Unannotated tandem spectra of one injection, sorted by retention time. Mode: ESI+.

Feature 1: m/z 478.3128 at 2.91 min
MZ          Abundance %
89.0590     41.3
133.0853    42.8
134.0891    3.6
177.1107    22.9
221.1381    7.4
265.1627    5.3
459.2801    100.0
460.2829    19.2
461.2884    6.3
476.3064    49.2

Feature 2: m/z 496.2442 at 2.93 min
MZ          Abundance %
124.0856    13.2
184.1355    16.4
253.1135    11.9
281.1074    14.7
314.0863    22.4
434.1770    12.6
435.1920    16.4
437.2357    56.1
438.2335    9.7
496.2444    100.0

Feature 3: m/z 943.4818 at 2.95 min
MZ          Abundance %
126.1268    36.3
127.1301    3.7
377.1833    70.5
378.1872    13.2
379.1801    23.4
380.1828    5.3
441.1820    100.0
442.1849    20.9
443.1788    37.7
444.1858    6.5

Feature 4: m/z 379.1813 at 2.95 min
MZ          Abundance %
126.1271    100.0
127.1302    10.7
143.0800    1.7
211.1795    1.5
377.1830    44.5
379.1823    20.5

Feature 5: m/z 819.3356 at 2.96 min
MZ          Abundance %
126.1273    45.3
127.1305    7.2
377.1835    66.0
378.1868    14.9
379.1825    22.1
380.1861    3.5
441.1814    100.0
442.1833    19.8
443.1781    26.3
444.1837    2.7

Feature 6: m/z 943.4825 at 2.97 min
MZ          Abundance %
126.1271    30.2
127.1301    3.3
377.1836    69.0
378.1870    12.6
379.1812    20.5
380.1837    4.7
441.1820    100.0
442.1860    23.6
443.1806    34.9
444.1812    7.5

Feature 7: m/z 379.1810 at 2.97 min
MZ          Abundance %
126.1271    100.0
127.1302    8.6
143.0794    2.0
377.1837    48.5
379.1810    24.9

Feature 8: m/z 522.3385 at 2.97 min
MZ          Abundance %
89.0591     39.0
133.0849    39.0
134.0880    3.1
177.1108    19.0
221.1368    7.7
503.3063    100.0
504.3090    22.6
505.3124    4.6
520.3329    93.4
522.3406    3.9

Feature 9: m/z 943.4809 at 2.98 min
MZ          Abundance %
126.1272    35.2
377.1833    73.8
378.1855    14.3
379.1812    26.3
380.1843    3.3
435.1890    2.8
441.1814    100.0
442.1845    23.2
443.1802    41.3
444.1837    6.2

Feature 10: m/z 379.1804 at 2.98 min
MZ          Abundance %
126.1268    100.0
127.1297    10.5
377.1837    43.5
379.1816    22.9

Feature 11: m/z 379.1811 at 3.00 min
MZ          Abundance %
126.1270    100.0
127.1296    9.9
377.1834    49.0
379.1809    21.3

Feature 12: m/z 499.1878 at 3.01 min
MZ          Abundance %
124.1114    31.1
184.1326    100.0
185.1354    10.8
375.1681    49.8
376.1722    10.3
377.1648    12.4
435.1897    91.6
436.1921    22.4
437.1860    28.5
499.1877    29.6

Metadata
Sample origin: Homo sapiens
Acquired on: maXis
Study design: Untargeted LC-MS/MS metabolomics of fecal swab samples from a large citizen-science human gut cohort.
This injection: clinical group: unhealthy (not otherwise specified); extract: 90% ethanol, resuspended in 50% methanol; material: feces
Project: AmericanGut3K dataset
Tags: Fecal
